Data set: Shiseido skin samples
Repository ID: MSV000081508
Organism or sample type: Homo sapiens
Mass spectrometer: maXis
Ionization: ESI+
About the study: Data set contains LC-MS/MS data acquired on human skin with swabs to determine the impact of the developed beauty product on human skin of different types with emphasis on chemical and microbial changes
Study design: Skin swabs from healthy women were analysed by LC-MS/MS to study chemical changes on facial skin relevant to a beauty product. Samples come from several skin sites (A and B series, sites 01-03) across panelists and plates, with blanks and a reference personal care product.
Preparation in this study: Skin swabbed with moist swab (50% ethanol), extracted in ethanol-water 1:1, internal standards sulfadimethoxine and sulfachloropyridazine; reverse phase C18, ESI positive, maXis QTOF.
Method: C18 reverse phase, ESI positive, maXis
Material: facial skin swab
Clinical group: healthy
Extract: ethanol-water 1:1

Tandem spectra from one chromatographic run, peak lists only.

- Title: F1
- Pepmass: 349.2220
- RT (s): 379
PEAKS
151.1456 = 659
167.0240 = 455
189.1640 = 602
220.9350 = 796
221.0671 = 781
234.1239 = 561
239.2222 = 154
240.0394 = 781
256.8508 = 350
308.9186 = 154
312.8517 = 464
328.0998 = 138
328.9678 = 805
330.1960 = 618
340.2210 = 1000
347.2352 = 529

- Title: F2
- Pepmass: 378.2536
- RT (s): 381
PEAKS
140.0377 = 1000
142.0607 = 67
149.0651 = 88
160.0567 = 74
161.0718 = 70
161.0952 = 75
175.0443 = 53
233.1045 = 60
259.0177 = 65
296.2904 = 61
304.1888 = 63
321.2504 = 92
323.1715 = 90
334.7268 = 52
336.1841 = 52
338.9094 = 89
350.8947 = 75
353.2307 = 54
357.2293 = 79
360.4354 = 56
361.2088 = 65
376.7061 = 79

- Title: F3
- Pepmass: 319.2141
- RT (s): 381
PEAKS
84.0520 = 655
95.0853 = 209
131.0027 = 734
163.1740 = 137
177.1240 = 489
211.2030 = 446
260.9293 = 532
261.1748 = 719
263.0810 = 367
284.2681 = 482
285.2347 = 1000
291.1617 = 712
301.2100 = 410
317.2111 = 943
317.2617 = 237

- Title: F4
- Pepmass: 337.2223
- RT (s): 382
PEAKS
99.0813 = 1000
125.0180 = 922
213.0651 = 312
229.0014 = 937
283.9623 = 281
285.2336 = 1000
321.2094 = 531
335.2213 = 859

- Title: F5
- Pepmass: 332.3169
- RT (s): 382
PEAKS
91.0540 = 773
93.0666 = 269
203.8704 = 530
214.8977 = 77
228.1369 = 77
231.0743 = 423
240.0870 = 286
240.2660 = 1000
241.2073 = 385
253.8869 = 491
253.9030 = 423
256.1486 = 295
280.1569 = 419
285.1778 = 355
295.1946 = 261
312.9106 = 94
324.1726 = 47

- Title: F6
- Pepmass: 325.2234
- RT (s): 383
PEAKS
95.0482 = 266
97.9879 = 282
98.9833 = 589
107.0667 = 69
115.1075 = 329
139.1090 = 266
149.1071 = 232
152.1164 = 229
235.2050 = 223
279.2333 = 125
298.1608 = 254
306.2717 = 160
309.9102 = 213
323.2520 = 1000

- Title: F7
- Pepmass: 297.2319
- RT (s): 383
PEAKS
95.0492 = 75
119.0832 = 121
121.1021 = 235
161.1028 = 169
166.1312 = 150
175.0433 = 44
181.1221 = 202
183.1382 = 1000
208.8794 = 223
216.8974 = 150
219.2129 = 181
233.2267 = 119
249.0730 = 183
250.9378 = 152
251.2421 = 579
254.9753 = 100
263.2406 = 215
279.2370 = 879
279.6963 = 46
280.2278 = 188
285.9864 = 192

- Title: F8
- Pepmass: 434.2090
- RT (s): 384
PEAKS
140.0342 = 347
178.1241 = 552
187.0644 = 347
191.1105 = 314
215.0554 = 393
247.0852 = 322
255.2315 = 389
258.0872 = 410
261.0824 = 360
266.2660 = 381
293.1460 = 1000
297.2230 = 372
306.8880 = 364
322.8626 = 389
327.1525 = 322
349.9017 = 339
358.1132 = 423
395.8444 = 339
415.2406 = 335
416.2086 = 711
418.2167 = 339
432.2682 = 339

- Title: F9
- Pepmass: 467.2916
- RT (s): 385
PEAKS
95.0886 = 391
186.1193 = 502
215.1438 = 705
233.1734 = 462
255.2338 = 533
283.1712 = 426
293.2228 = 436
304.1326 = 538
315.2419 = 533
365.2163 = 396
368.2458 = 502
370.1592 = 528
371.2704 = 508
390.2659 = 452
422.8714 = 386
436.1212 = 370
448.3005 = 391
449.1947 = 350
456.3329 = 370
464.8070 = 1000
465.2904 = 781
465.7834 = 345

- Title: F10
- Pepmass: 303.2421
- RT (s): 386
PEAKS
81.0669 = 27
83.0484 = 21
85.0983 = 20
95.0834 = 101
97.0979 = 68
99.1173 = 21
109.1005 = 69
111.1148 = 72
123.1182 = 37
137.1294 = 35
161.0651 = 21
211.2050 = 749
212.2107 = 103
229.2158 = 81
230.2203 = 28
247.2237 = 21
285.2415 = 1000
286.2468 = 113

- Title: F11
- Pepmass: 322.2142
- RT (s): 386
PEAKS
75.0393 = 285
80.0210 = 267
85.0990 = 350
95.0833 = 1000
98.9770 = 267
111.1141 = 264
112.0250 = 341
135.0862 = 321
143.1041 = 214
211.1961 = 199
217.1341 = 276
223.0497 = 896
249.0766 = 267
267.1695 = 252
283.2650 = 261
285.2374 = 436
285.2911 = 231
286.2467 = 617
299.8993 = 294
303.1822 = 653
303.2458 = 341
320.7010 = 217

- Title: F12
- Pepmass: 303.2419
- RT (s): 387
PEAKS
81.0684 = 79
85.0995 = 41
96.0905 = 38
96.1058 = 44
97.1027 = 115
99.1180 = 47
109.0973 = 40
111.1148 = 220
113.1325 = 48
123.1155 = 145
137.1304 = 69
179.1158 = 41
191.0168 = 45
193.1924 = 128
211.2060 = 247
212.2128 = 53
229.2192 = 62
230.8649 = 47
247.2243 = 68
285.2388 = 1000
286.2417 = 55
287.2562 = 60

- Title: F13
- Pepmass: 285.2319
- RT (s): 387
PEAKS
85.0996 = 590
97.0667 = 968
99.0793 = 685
115.0707 = 551
123.1121 = 598
143.1019 = 512
143.1479 = 937
150.1364 = 1000
181.1623 = 598
185.1544 = 764
193.1933 = 606
195.1971 = 512
208.8909 = 559
221.2287 = 559
240.9186 = 669
247.2396 = 780
248.2495 = 717
257.0726 = 780
266.2380 = 520
266.2734 = 740
266.9512 = 559
269.2441 = 677

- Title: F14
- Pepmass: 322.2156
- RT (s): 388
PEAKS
167.0237 = 480
219.0909 = 209
221.0688 = 324
254.8786 = 333
259.9156 = 507
267.1529 = 240
281.1480 = 80
285.2446 = 1000
293.7061 = 382
303.1846 = 364
307.2770 = 307

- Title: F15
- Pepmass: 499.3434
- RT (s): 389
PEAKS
89.0581 = 932
117.0918 = 622
133.0855 = 880
144.0780 = 210
175.1145 = 234
177.1134 = 725
178.1233 = 300
217.0997 = 223
221.1347 = 412
231.1192 = 210
233.0695 = 197
239.1519 = 197
257.2451 = 283
257.2774 = 275
272.1988 = 195
327.1996 = 324
333.1899 = 517
419.2310 = 236
454.2790 = 210
465.3108 = 256
476.2687 = 223
497.3307 = 1000

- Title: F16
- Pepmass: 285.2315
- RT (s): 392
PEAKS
95.0839 = 526
114.1366 = 584
129.0930 = 730
135.1121 = 452
153.1290 = 795
159.1328 = 160
175.0232 = 526
193.1975 = 817
208.0948 = 387
225.2147 = 160
241.2135 = 620
248.2383 = 474
250.2224 = 671
265.2505 = 905
266.2556 = 409
269.1043 = 474
269.2485 = 496
283.1574 = 1000

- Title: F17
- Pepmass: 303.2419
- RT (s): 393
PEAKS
79.0468 = 27
85.0990 = 167
86.1021 = 164
95.0851 = 109
109.0978 = 168
137.1324 = 119
157.1029 = 131
211.2039 = 884
212.2073 = 115
213.2195 = 143
224.8943 = 76
225.0779 = 171
266.1479 = 97
269.2507 = 85
283.1591 = 91
284.1743 = 174
285.2383 = 1000
286.2528 = 201
286.7395 = 49
301.1363 = 107
301.1658 = 411
301.2165 = 88

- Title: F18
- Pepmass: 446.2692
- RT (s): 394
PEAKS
107.0839 = 326
119.0862 = 253
121.1067 = 307
123.0433 = 376
133.0847 = 455
195.1293 = 253
198.9675 = 373
231.8973 = 259
232.1363 = 380
253.2147 = 582
255.0363 = 259
283.1768 = 288
292.0468 = 269
294.8830 = 351
387.8519 = 272
420.3470 = 427
422.2217 = 329
427.3139 = 326
436.3036 = 313
443.3335 = 440
443.7757 = 462
444.3345 = 1000

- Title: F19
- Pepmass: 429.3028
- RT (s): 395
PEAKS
94.0720 = 364
107.0854 = 273
109.0988 = 289
119.0111 = 300
184.0716 = 293
189.0422 = 225
264.8639 = 293
274.1710 = 399
287.1752 = 352
313.8713 = 510
322.3092 = 210
340.6755 = 380
370.8561 = 265
389.8602 = 285
391.1935 = 257
393.8222 = 273
399.2446 = 1000
411.2366 = 368
411.9964 = 269
420.2812 = 388
427.2284 = 221
427.2691 = 395

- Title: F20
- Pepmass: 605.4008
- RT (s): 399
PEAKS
100.0805 = 662
198.0537 = 952
255.2320 = 637
258.1753 = 750
266.1638 = 798
307.2557 = 1000
311.1038 = 702
321.2488 = 662
326.8016 = 597
328.2011 = 540
339.0954 = 540
363.8178 = 798
375.3062 = 928
414.1910 = 726
431.0240 = 637
439.2796 = 726
529.4957 = 798
551.5846 = 669
571.8381 = 742
588.5725 = 726
598.0213 = 662
603.3425 = 774

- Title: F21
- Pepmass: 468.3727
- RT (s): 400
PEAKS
83.0851 = 32
89.0584 = 56
95.0872 = 29
99.1145 = 29
116.9178 = 35
127.1511 = 58
133.0843 = 62
140.0654 = 28
169.1938 = 41
177.1102 = 192
178.1177 = 39
189.0419 = 27
195.1270 = 51
213.2215 = 63
257.2469 = 78
283.1747 = 127
284.1800 = 68
301.2752 = 105
309.1257 = 27
363.3163 = 28
451.3619 = 1000
452.3649 = 386

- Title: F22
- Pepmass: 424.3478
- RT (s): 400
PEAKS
89.0574 = 63
97.0671 = 21
99.1167 = 34
133.0857 = 111
177.1133 = 60
221.1350 = 30
239.1475 = 69
240.1531 = 21
257.2492 = 31
302.2770 = 37
308.9959 = 27
319.2781 = 20
407.3344 = 1000
408.3381 = 186
409.3422 = 40
422.3313 = 20

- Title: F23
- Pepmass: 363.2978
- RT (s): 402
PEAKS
133.0867 = 376
169.1912 = 249
177.1049 = 117
195.1203 = 1000
202.9805 = 273
224.1326 = 429
245.0699 = 239
250.8379 = 68
281.2428 = 371
301.2157 = 351
327.2634 = 259
338.3618 = 624
342.7349 = 351
349.2527 = 254
361.2178 = 312

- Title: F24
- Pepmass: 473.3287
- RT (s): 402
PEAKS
123.0789 = 312
140.0645 = 244
166.1303 = 530
171.1393 = 242
181.1175 = 250
191.1501 = 196
212.0894 = 215
217.1180 = 228
219.1707 = 342
234.1923 = 236
255.2379 = 302
268.1198 = 204
289.1696 = 206
306.1864 = 198
307.0599 = 266
311.1454 = 198
311.1786 = 310
329.2025 = 408
384.2455 = 223
433.2345 = 299
471.2718 = 1000
471.3314 = 326

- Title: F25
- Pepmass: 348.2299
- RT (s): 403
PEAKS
125.1289 = 256
159.1178 = 238
165.1300 = 262
170.0081 = 259
190.1387 = 231
195.1697 = 241
237.2211 = 947
238.2220 = 225
271.9714 = 256
278.9252 = 356
289.2480 = 231
290.0656 = 356
293.1742 = 266
301.0432 = 244
311.1892 = 516
311.2578 = 284
312.2023 = 269
312.2582 = 1000
313.2186 = 272
329.2003 = 488
331.2950 = 262
339.3968 = 462

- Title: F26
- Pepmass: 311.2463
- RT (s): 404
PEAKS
97.0980 = 402
123.1189 = 671
176.9811 = 353
179.1490 = 485
186.0464 = 265
186.1003 = 255
204.1804 = 363
215.1409 = 500
232.9302 = 417
233.1125 = 59
252.9242 = 118
253.0988 = 480
257.1160 = 387
271.7078 = 88
283.8882 = 456
291.1621 = 1000
291.2667 = 411
293.8794 = 392
297.2848 = 93
305.8652 = 88
309.1680 = 755

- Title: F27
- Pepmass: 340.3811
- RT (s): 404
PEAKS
101.0579 = 279
163.0754 = 352
184.2046 = 339
200.2358 = 1000
201.2384 = 470
223.0409 = 424
272.8879 = 343
280.2565 = 208
293.0614 = 288
311.1995 = 318
313.1109 = 237
317.1929 = 275
318.2034 = 373

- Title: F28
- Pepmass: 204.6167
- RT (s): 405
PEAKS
93.0701 = 260
111.0783 = 130
121.1004 = 395
123.1184 = 177
127.1095 = 225
130.9999 = 458
135.1160 = 287
135.9697 = 137
137.1295 = 397
145.9548 = 203
149.0119 = 439
167.0220 = 1000
184.9660 = 289
186.0005 = 223
187.1153 = 198
188.0812 = 167
193.1177 = 603
202.1228 = 444
203.0934 = 225

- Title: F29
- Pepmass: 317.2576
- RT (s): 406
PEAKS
75.0419 = 109
83.1107 = 42
95.0847 = 154
97.0910 = 50
109.1001 = 108
111.1136 = 151
112.1221 = 37
123.1165 = 102
125.1301 = 37
137.1354 = 48
149.0597 = 80
207.2105 = 135
208.2033 = 52
225.2196 = 446
226.2323 = 35
243.2408 = 34
259.1177 = 39
261.2355 = 82
281.2711 = 38
299.2572 = 1000
299.3126 = 67
300.2623 = 257

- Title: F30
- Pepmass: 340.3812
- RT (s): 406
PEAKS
95.0828 = 384
167.0231 = 183
173.0709 = 377
200.2362 = 719
207.0602 = 232
219.2149 = 303
223.0471 = 1000
227.0250 = 201
263.0738 = 240
264.2448 = 268
286.0685 = 169
296.2898 = 229
311.1858 = 901
312.2012 = 335
313.2198 = 211
322.2751 = 204
329.1973 = 257
333.2392 = 352
333.7672 = 254
338.7585 = 190
